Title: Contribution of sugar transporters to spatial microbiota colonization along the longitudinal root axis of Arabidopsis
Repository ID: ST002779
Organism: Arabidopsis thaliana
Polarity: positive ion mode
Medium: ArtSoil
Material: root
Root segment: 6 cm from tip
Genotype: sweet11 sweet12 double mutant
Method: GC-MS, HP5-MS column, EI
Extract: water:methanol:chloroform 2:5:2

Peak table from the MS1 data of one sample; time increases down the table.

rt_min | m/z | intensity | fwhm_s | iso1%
14.90 | 228.0 | 1.3e3 | 2 | -
14.90 | 191.0 | 4.2e3 | 3 | -
14.90 | 130.0 | 3.6e3 | 2 | -
14.90 | 221.0 | 2.4e3 | 3 | -
14.90 | 246.0 | 1.4e3 | 2 | -
14.90 | 192.0 | 1.2e3 | 3 | -
14.91 | 204.1 | 9.1e3 | 2 | -
14.91 | 229.1 | 9.1e3 | 2 | -
14.91 | 161.0 | 6.1e3 | 2 | -
14.91 | 89.1 | 5.0e3 | 2 | -
14.91 | 233.0 | 4.3e3 | 2 | -
14.91 | 305.1 | 4.1e3 | 2 | -
14.91 | 291.1 | 3.8e3 | 2 | 31
14.91 | 143.0 | 1.9e3 | 3 | -
14.91 | 162.0 | 1.8e3 | 2 | -
14.91 | 293.0 | 1.7e3 | 2 | -
14.91 | 234.0 | 1.6e3 | 2 | -
14.91 | 102.0 | 1.5e3 | 2 | -
14.91 | 309.0 | 1.5e3 | 2 | 29
14.91 | 135.0 | 1.5e3 | 4 | -
14.91 | 273.1 | 1.2e3 | 2 | -
14.91 | 189.0 | 8.0e3 | 2 | -
14.91 | 201.0 | 4.7e3 | 2 | -
14.91 | 277.1 | 3.8e3 | 2 | -
14.91 | 235.1 | 2.9e3 | 2 | 24
14.91 | 230.0 | 2.8e3 | 2 | -
14.91 | 190.1 | 2.8e3 | 2 | -
14.91 | 72.0 | 2.5e3 | 4 | -
14.91 | 306.1 | 2.2e3 | 2 | -
14.91 | 203.0 | 2.1e3 | 3 | -
14.91 | 163.0 | 2.1e3 | 2 | -
14.91 | 177.0 | 2.0e3 | 2 | -
14.91 | 308.1 | 1.8e3 | 2 | -
14.91 | 278.0 | 1.6e3 | 2 | -
14.91 | 175.0 | 1.4e3 | 2 | -
14.91 | 173.0 | 1.3e3 | 2 | -
14.91 | 376.1 | 1.3e3 | 2 | 41
14.91 | 307.1 | 4.2e3 | 2 | -
14.91 | 231.0 | 2.2e3 | 2 | -
14.91 | 172.0 | 2.0e3 | 2 | -
14.91 | 214.0 | 1.8e3 | 2 | -
14.91 | 186.0 | 1.5e3 | 2 | -
14.92 | 169.0 | 1.5e3 | 3 | -
14.93 | 202.1 | 4.3e3 | 2 | -
14.93 | 224.1 | 2.3e3 | 2 | -
14.93 | 268.1 | 5.6e3 | 2 | 31
14.93 | 328.1 | 2.2e3 | 2 | 33
14.95 | 281.1 | 2.7e3 | 2 | -
14.95 | 282.0 | 1.2e3 | 3 | -
14.95 | 280.1 | 6.9e3 | 2 | -
14.95 | 100.0 | 4.5e3 | 2 | -
14.95 | 179.0 | 4.3e3 | 2 | -
14.95 | 382.1 | 1.3e3 | 1 | 34
14.95 | 354.1 | 2.0e3 | 2 | -
14.97 | 245.0 | 2.1e3 | 2 | -
14.97 | 390.1 | 1.4e3 | 2 | 25
14.97 | 300.1 | 1.2e3 | 2 | -
14.97 | 299.2 | 3.2e3 | 2 | -
15.01 | 244.0 | 3.4e3 | 2 | -
15.01 | 205.1 | 3.6e3 | 2 | -
15.02 | 319.1 | 1.7e3 | 2 | -
15.08 | 333.1 | 2.9e3 | 3 | -
15.08 | 160.0 | 1.5e3 | 2 | -
15.08 | 334.0 | 1.3e3 | 3 | -
15.09 | 205.0 | 2.5e3 | 4 | -
15.10 | 332.1 | 4.8e3 | 2 | -
15.10 | 232.0 | 1.5e3 | 2 | -
15.10 | 291.1 | 1.4e3 | 2 | -
15.11 | 129.0 | 3.8e3 | 2 | -
15.11 | 319.1 | 1.6e3 | 2 | -
15.11 | 451.1 | 1.3e3 | 2 | 47
15.11 | 217.1 | 7.9e3 | 2 | -
15.11 | 218.0 | 4.4e3 | 2 | -
15.11 | 191.0 | 4.3e3 | 2 | 22
15.11 | 204.1 | 3.9e3 | 2 | -
15.11 | 219.0 | 1.5e3 | 2 | -
15.11 | 243.0 | 1.4e3 | 2 | -
15.13 | 221.0 | 3.3e3 | 2 | -
15.13 | 355.0 | 2.5e3 | 2 | 35
15.13 | 281.0 | 5.1e3 | 2 | -
15.13 | 282.0 | 2.2e3 | 2 | -
15.13 | 429.0 | 2.0e3 | 2 | 43
15.13 | 340.9 | 1.7e3 | 2 | -
15.13 | 503.1 | 1.7e3 | 2 | -
15.17 | 361.1 | 1.7e3 | 2 | -
15.21 | 243.1 | 1.2e3 | 3 | -
15.23 | 331.0 | 1.2e3 | 3 | -
15.27 | 71.1 | 4.3e3 | 2 | -
15.27 | 85.1 | 3.4e3 | 2 | -
15.27 | 113.0 | 1.6e3 | 2 | -
15.27 | 70.0 | 1.3e3 | 4 | -
15.27 | 99.0 | 2.2e3 | 2 | -
15.27 | 66.9 | 1.2e3 | 9 | -
15.27 | 98.0 | 1.2e3 | 2 | -
15.29 | 353.0 | 1.5e3 | 2 | 28
15.29 | 246.0 | 1.4e3 | 2 | -
15.29 | 227.1 | 2.8e3 | 2 | -
15.32 | 292.1 | 1.8e3 | 2 | -
15.32 | 333.1 | 1.7e3 | 3 | -
15.33 | 189.0 | 3.3e3 | 2 | -
15.33 | 221.0 | 1.7e3 | 6 | -
15.33 | 231.0 | 1.7e3 | 2 | -
15.33 | 157.0 | 1.2e3 | 2 | -
15.33 | 129.0 | 3.6e3 | 2 | -
15.33 | 243.0 | 1.8e3 | 2 | -
15.33 | 361.1 | 1.6e3 | 2 | -
15.33 | 319.1 | 1.6e3 | 3 | -
15.33 | 203.0 | 1.3e3 | 2 | -
15.34 | 305.1 | 2.2e3 | 3 | -
15.34 | 291.0 | 1.4e3 | 1 | -
15.38 | 157.0 | 1.9e3 | 2 | -
15.39 | 291.1 | 1.9e3 | 2 | -
15.39 | 247.1 | 1.3e3 | 2 | 29
15.44 | 293.2 | 7.0e3 | 2 | 26
15.44 | 237.1 | 1.2e3 | 2 | -
15.46 | 311.2 | 1.3e3 | 2 | -
15.46 | 211.0 | 3.9e3 | 2 | 21
15.46 | 243.0 | 3.1e3 | 2 | -
15.46 | 340.0 | 2.6e3 | 1 | 27
15.47 | 233.0 | 1.4e3 | 2 | -
15.47 | 201.1 | 1.7e3 | 5 | -
15.48 | 447.1 | 1.2e3 | 2 | -
15.48 | 332.0 | 1.4e3 | 2 | -
15.49 | 190.0 | 1.3e3 | 2 | -
15.49 | 327.0 | 1.3e3 | 3 | -
15.50 | 411.1 | 1.3e3 | 2 | 40
15.51 | 230.0 | 1.2e3 | 5 | -
15.52 | 161.1 | 2.6e3 | 2 | 18
15.53 | 116.0 | 4.4e3 | 2 | -
15.53 | 381.1 | 2.5e3 | 2 | 27
15.53 | 101.0 | 2.3e3 | 3 | -
15.53 | 361.1 | 2.2e3 | 2 | 27
15.53 | 160.1 | 1.5e3 | 2 | -
15.54 | 286.2 | 7.5e3 | 2 | 30
15.55 | 191.0 | 4.8e3 | 3 | -
15.55 | 102.0 | 1.3e3 | 3 | -
15.55 | 175.0 | 1.2e3 | 3 | -
15.55 | 189.0 | 6.5e3 | 2 | -
15.55 | 307.1 | 5.7e3 | 2 | 25
15.55 | 229.1 | 3.3e3 | 2 | -
15.55 | 143.0 | 2.7e3 | 2 | -
15.55 | 291.1 | 2.2e3 | 2 | -
15.55 | 345.1 | 1.9e3 | 2 | 36
15.55 | 231.0 | 1.4e3 | 2 | -
15.55 | 129.0 | 4.9e3 | 2 | -
15.55 | 359.1 | 4.9e3 | 2 | 34
15.55 | 277.1 | 4.9e3 | 2 | 30
15.55 | 204.0 | 4.5e3 | 2 | -
15.55 | 433.2 | 4.3e3 | 2 | 36
15.55 | 157.0 | 3.9e3 | 2 | -
15.55 | 331.1 | 3.2e3 | 2 | 35
15.55 | 435.2 | 3.1e3 | 2 | 32
15.55 | 245.0 | 1.8e3 | 2 | 28
15.55 | 190.1 | 1.7e3 | 3 | -
15.55 | 220.0 | 1.4e3 | 2 | -
15.55 | 423.1 | 1.2e3 | 2 | -
15.56 | 191.9 | 1.2e3 | 4 | -
15.57 | 297.0 | 1.9e3 | 2 | 28
15.58 | 281.0 | 4.6e3 | 2 | -
15.58 | 270.2 | 2.3e3 | 2 | -
15.58 | 221.1 | 9.3e3 | 2 | -
15.58 | 295.0 | 5.0e3 | 2 | -
15.58 | 222.0 | 2.8e3 | 1 | -
15.58 | 369.1 | 2.3e3 | 2 | -
15.58 | 282.0 | 1.6e3 | 2 | -
15.58 | 355.0 | 1.4e3 | 2 | -
15.59 | 296.0 | 1.8e3 | 2 | -
15.59 | 223.0 | 1.4e3 | 2 | -
15.59 | 140.0 | 5.7e3 | 2 | -
15.61 | 246.0 | 1.2e3 | 2 | -
15.63 | 137.0 | 1.4e3 | 2 | -
15.63 | 135.0 | 4.6e3 | 2 | 15
15.63 | 124.0 | 1.2e3 | 2 | -
15.63 | 89.0 | 8.4e3 | 2 | -
15.63 | 99.0 | 7.8e3 | 2 | -
15.63 | 85.1 | 6.7e3 | 2 | -
15.63 | 70.1 | 6.7e3 | 2 | -
15.63 | 112.1 | 6.4e3 | 2 | -
15.63 | 188.1 | 6.3e3 | 2 | -
15.63 | 215.1 | 6.1e3 | 2 | -
15.63 | 241.1 | 5.3e3 | 2 | -
15.63 | 96.0 | 4.1e3 | 2 | -
15.63 | 107.0 | 3.9e3 | 2 | -
15.63 | 154.1 | 3.8e3 | 2 | -
15.63 | 121.1 | 3.7e3 | 2 | -
15.63 | 125.1 | 3.5e3 | 2 | -
15.63 | 91.0 | 3.4e3 | 2 | -
15.63 | 68.1 | 3.3e3 | 2 | -
15.63 | 87.0 | 3.2e3 | 2 | -
15.63 | 86.0 | 2.9e3 | 2 | -
15.63 | 209.1 | 2.8e3 | 2 | -
15.63 | 216.1 | 2.7e3 | 2 | -
15.63 | 110.0 | 2.2e3 | 2 | -
15.63 | 90.0 | 1.7e3 | 2 | -
15.63 | 158.0 | 1.6e3 | 1 | -
15.63 | 175.0 | 1.6e3 | 2 | -
15.63 | 142.0 | 1.4e3 | 2 | -
15.63 | 92.0 | 1.4e3 | 2 | -
15.63 | 167.1 | 1.4e3 | 2 | -
15.63 | 170.0 | 1.2e3 | 2 | -
15.64 | 299.2 | 7.9e3 | 2 | 26
15.64 | 109.1 | 7.8e3 | 2 | -
15.64 | 227.1 | 7.3e3 | 1 | 20
15.64 | 173.0 | 6.6e3 | 2 | -
15.64 | 199.1 | 5.1e3 | 2 | -
15.64 | 157.0 | 5.0e3 | 2 | -
15.64 | 213.1 | 4.9e3 | 2 | -
15.64 | 283.2 | 4.9e3 | 2 | 30
15.64 | 101.0 | 4.6e3 | 2 | -
15.64 | 93.0 | 4.2e3 | 2 | -
15.64 | 230.1 | 3.9e3 | 2 | -
15.64 | 115.0 | 3.9e3 | 2 | -
15.64 | 174.1 | 3.8e3 | 2 | -
15.64 | 195.1 | 3.8e3 | 2 | -
15.64 | 82.1 | 3.6e3 | 2 | -
15.64 | 255.1 | 3.6e3 | 2 | 26
15.64 | 327.2 | 3.6e3 | 2 | -
15.64 | 258.1 | 3.5e3 | 2 | -
15.64 | 189.0 | 3.5e3 | 2 | -
15.64 | 126.0 | 3.4e3 | 2 | -
15.64 | 123.1 | 3.1e3 | 2 | -
15.64 | 311.2 | 3.0e3 | 2 | -
15.64 | 139.1 | 2.8e3 | 1 | -
15.64 | 113.0 | 2.8e3 | 2 | -
15.64 | 155.0 | 2.4e3 | 2 | -
15.64 | 153.1 | 2.3e3 | 1 | -
15.64 | 141.0 | 1.8e3 | 2 | -
15.64 | 168.1 | 1.6e3 | 2 | -
15.64 | 88.0 | 1.6e3 | 2 | -
15.64 | 242.1 | 1.6e3 | 2 | -
15.64 | 102.0 | 1.5e3 | 2 | -
15.64 | 200.1 | 1.5e3 | 2 | -
15.64 | 214.1 | 1.3e3 | 1 | -
15.64 | 196.1 | 1.3e3 | 2 | -
15.64 | 204.1 | 6.3e3 | 2 | -
15.64 | 218.1 | 5.6e3 | 3 | -
15.64 | 169.0 | 4.6e3 | 2 | -
15.64 | 182.1 | 2.3e3 | 2 | -
15.64 | 259.1 | 1.9e3 | 2 | 26
15.64 | 163.0 | 1.6e3 | 2 | -
15.64 | 181.0 | 1.3e3 | 2 | -
15.64 | 161.9 | 1.2e3 | 2 | -
15.64 | 231.0 | 2.9e3 | 2 | -
15.64 | 331.1 | 2.3e3 | 2 | -
15.70 | 155.1 | 3.0e3 | 1 | -
15.70 | 97.0 | 2.9e3 | 2 | -
15.70 | 113.0 | 1.5e3 | 2 | -
15.70 | 170.0 | 1.3e3 | 2 | -
15.70 | 238.1 | 8.8e3 | 2 | 23
15.70 | 169.1 | 5.5e3 | 2 | -
15.70 | 98.0 | 3.4e3 | 1 | -
15.70 | 306.1 | 1.7e3 | 2 | -
15.70 | 154.0 | 1.2e3 | 2 | -
15.70 | 182.0 | 1.2e3 | 1 | -
15.70 | 292.1 | 4.0e3 | 2 | -
15.70 | 319.1 | 3.9e3 | 2 | 28
15.70 | 293.1 | 1.4e3 | 2 | -
15.71 | 305.1 | 4.6e3 | 3 | -
15.71 | 333.1 | 4.3e3 | 2 | -
15.71 | 334.0 | 1.7e3 | 2 | -
15.73 | 201.1 | 2.0e3 | 3 | -
15.73 | 146.0 | 1.5e3 | 4 | -
15.73 | 220.0 | 1.2e3 | 2 | -
15.74 | 234.0 | 3.9e3 | 2 | 22
15.74 | 204.0 | 3.2e3 | 4 | -
15.74 | 206.0 | 1.8e3 | 2 | -
15.74 | 264.0 | 2.0e3 | 2 | -
15.75 | 85.0 | 2.1e3 | 2 | -
15.79 | 143.0 | 2.8e3 | 2 | -
15.79 | 232.0 | 1.6e3 | 2 | -
15.79 | 144.0 | 1.6e3 | 2 | -
15.87 | 289.1 | 1.5e3 | 1 | -
15.87 | 128.0 | 1.4e3 | 3 | -
15.88 | 155.0 | 1.6e3 | 2 | -
15.88 | 156.0 | 3.6e3 | 2 | -
15.88 | 354.1 | 2.5e3 | 2 | 23
15.92 | 333.1 | 2.4e3 | 2 | -
15.92 | 334.1 | 1.3e3 | 2 | -
15.93 | 292.1 | 1.2e3 | 2 | -
15.94 | 359.1 | 3.4e3 | 2 | -
15.94 | 190.0 | 2.9e3 | 2 | -
15.94 | 374.1 | 2.8e3 | 2 | -
15.94 | 116.0 | 2.1e3 | 3 | -
15.94 | 100.0 | 6.7e3 | 3 | -
15.94 | 375.1 | 1.3e3 | 2 | -
15.95 | 360.0 | 1.3e3 | 2 | -
15.99 | 146.0 | 1.7e3 | 4 | -
16.00 | 171.0 | 3.1e3 | 3 | -
16.00 | 188.0 | 2.4e3 | 2 | -
16.00 | 172.0 | 2.0e3 | 2 | -
16.00 | 213.9 | 1.2e3 | 2 | -
16.00 | 227.0 | 7.1e3 | 2 | 26
16.00 | 130.0 | 5.3e3 | 2 | -
16.00 | 202.0 | 4.5e3 | 2 | -
16.00 | 158.0 | 3.2e3 | 2 | -
16.00 | 232.1 | 3.1e3 | 2 | -
16.00 | 84.0 | 3.0e3 | 2 | -
16.00 | 115.0 | 3.0e3 | 3 | -
16.00 | 89.0 | 2.7e3 | 2 | -
16.00 | 132.0 | 2.6e3 | 3 | -
16.00 | 170.0 | 2.5e3 | 2 | -
16.00 | 185.0 | 2.3e3 | 2 | -
16.00 | 128.0 | 2.1e3 | 2 | -
16.00 | 174.0 | 1.8e3 | 2 | -
16.00 | 216.0 | 1.8e3 | 3 | -
16.00 | 144.0 | 1.5e3 | 3 | -
16.00 | 241.0 | 1.4e3 | 2 | -
16.00 | 257.1 | 5.8e3 | 3 | -
16.00 | 186.0 | 5.3e3 | 2 | -
16.00 | 233.0 | 4.1e3 | 3 | -
16.00 | 213.0 | 3.4e3 | 2 | -
16.00 | 102.0 | 1.9e3 | 3 | -
16.00 | 184.0 | 1.6e3 | 2 | -
16.00 | 156.0 | 1.6e3 | 3 | -
16.00 | 211.0 | 1.3e3 | 3 | 25
16.00 | 153.0 | 1.3e3 | 3 | -
16.00 | 199.0 | 1.3e3 | 2 | -
16.00 | 234.0 | 1.3e3 | 2 | -
16.01 | 200.0 | 1.8e3 | 2 | -
16.01 | 225.0 | 1.2e3 | 2 | -
16.01 | 142.0 | 2.2e3 | 3 | -
16.01 | 383.1 | 1.7e3 | 2 | 38
16.01 | 141.0 | 1.8e3 | 7 | -
16.01 | 439.2 | 1.8e3 | 9 | -
16.02 | 71.1 | 4.8e3 | 2 | -
16.02 | 85.0 | 3.6e3 | 3 | -
16.02 | 438.2 | 2.8e3 | 10 | -
16.02 | 113.0 | 2.3e3 | 3 | -
16.02 | 83.0 | 1.6e3 | 6 | -
16.02 | 299.0 | 1.3e3 | 2 | -
16.02 | 99.0 | 2.5e3 | 3 | -
16.02 | 187.0 | 3.8e3 | 3 | -
16.03 | 70.0 | 1.6e3 | 5 | -
16.04 | 437.2 | 7.0e3 | 12 | -
16.05 | 146.1 | 3.0e3 | 3 | -
16.05 | 308.1 | 8.1e3 | 3 | 34
16.06 | 292.0 | 1.5e3 | 5 | -
16.07 | 279.0 | 1.4e3 | 4 | -
16.07 | 106.0 | 2.1e3 | 9 | -
16.07 | 262.1 | 7.0e3 | 5 | -
16.08 | 277.1 | 4.7e3 | 5 | -
16.08 | 261.0 | 3.8e3 | 6 | -
16.08 | 248.0 | 3.5e3 | 4 | -
16.08 | 250.0 | 2.0e3 | 5 | -
16.08 | 135.0 | 1.9e3 | 9 | -
16.09 | 134.0 | 2.7e3 | 6 | -
16.09 | 334.1 | 2.5e3 | 4 | -
16.09 | 72.1 | 2.5e3 | 7 | -
16.09 | 263.0 | 2.4e3 | 5 | -
16.09 | 287.0 | 1.9e3 | 4 | -
16.09 | 255.0 | 1.7e3 | 4 | -
16.09 | 278.1 | 1.7e3 | 5 | -
16.09 | 150.0 | 1.7e3 | 9 | -
16.09 | 264.0 | 1.5e3 | 5 | -
16.09 | 376.0 | 1.2e3 | 4 | -
16.09 | 91.0 | 4.8e3 | 7 | -
16.09 | 208.0 | 4.0e3 | 8 | -
16.09 | 466.2 | 1.6e3 | 4 | 46
16.09 | 335.1 | 1.6e3 | 5 | -
16.09 | 201.0 | 1.3e3 | 5 | -
16.09 | 119.0 | 4.3e3 | 6 | -
16.09 | 351.1 | 4.0e3 | 4 | 32
16.09 | 161.0 | 2.2e3 | 4 | -
16.09 | 175.0 | 1.8e3 | 6 | -
16.09 | 365.1 | 1.6e3 | 4 | 23
16.09 | 303.1 | 1.3e3 | 8 | -
16.10 | 249.1 | 6.4e3 | 5 | -
16.10 | 273.1 | 4.3e3 | 4 | 27
16.10 | 345.1 | 3.3e3 | 4 | 38
16.10 | 173.0 | 2.5e3 | 4 | -
16.10 | 209.0 | 2.4e3 | 9 | -
16.10 | 347.1 | 1.9e3 | 8 | -
16.10 | 327.1 | 1.4e3 | 2 | -
16.10 | 223.0 | 1.2e3 | 3 | -
16.10 | 206.1 | 8.9e3 | 4 | -
16.10 | 331.1 | 8.8e3 | 3 | -
16.10 | 229.1 | 6.4e3 | 3 | -
16.10 | 306.1 | 5.6e3 | 4 | -
16.10 | 221.0 | 5.6e3 | 5 | -
16.10 | 143.0 | 5.3e3 | 4 | -
16.10 | 163.0 | 4.4e3 | 3 | 19
16.10 | 291.1 | 3.6e3 | 4 | -
16.10 | 101.0 | 3.4e3 | 5 | -
16.10 | 155.0 | 2.2e3 | 3 | -
16.10 | 81.0 | 1.7e3 | 7 | -
16.10 | 87.0 | 1.5e3 | 6 | -
16.10 | 317.0 | 1.5e3 | 4 | -
16.10 | 289.0 | 1.3e3 | 3 | -
16.10 | 305.1 | 8.9e3 | 4 | -
16.10 | 157.0 | 6.9e3 | 4 | -
16.10 | 321.1 | 6.0e3 | 4 | -
16.10 | 230.1 | 3.0e3 | 8 | -
16.10 | 145.0 | 2.9e3 | 4 | -
16.10 | 215.0 | 2.3e3 | 9 | -
16.10 | 222.0 | 1.9e3 | 3 | -
16.10 | 97.0 | 1.8e3 | 9 | -
16.10 | 318.1 | 1.5e3 | 4 | -
16.10 | 251.0 | 1.4e3 | 3 | 28
16.10 | 453.2 | 1.3e3 | 3 | 45
16.10 | 227.0 | 1.3e3 | 2 | -
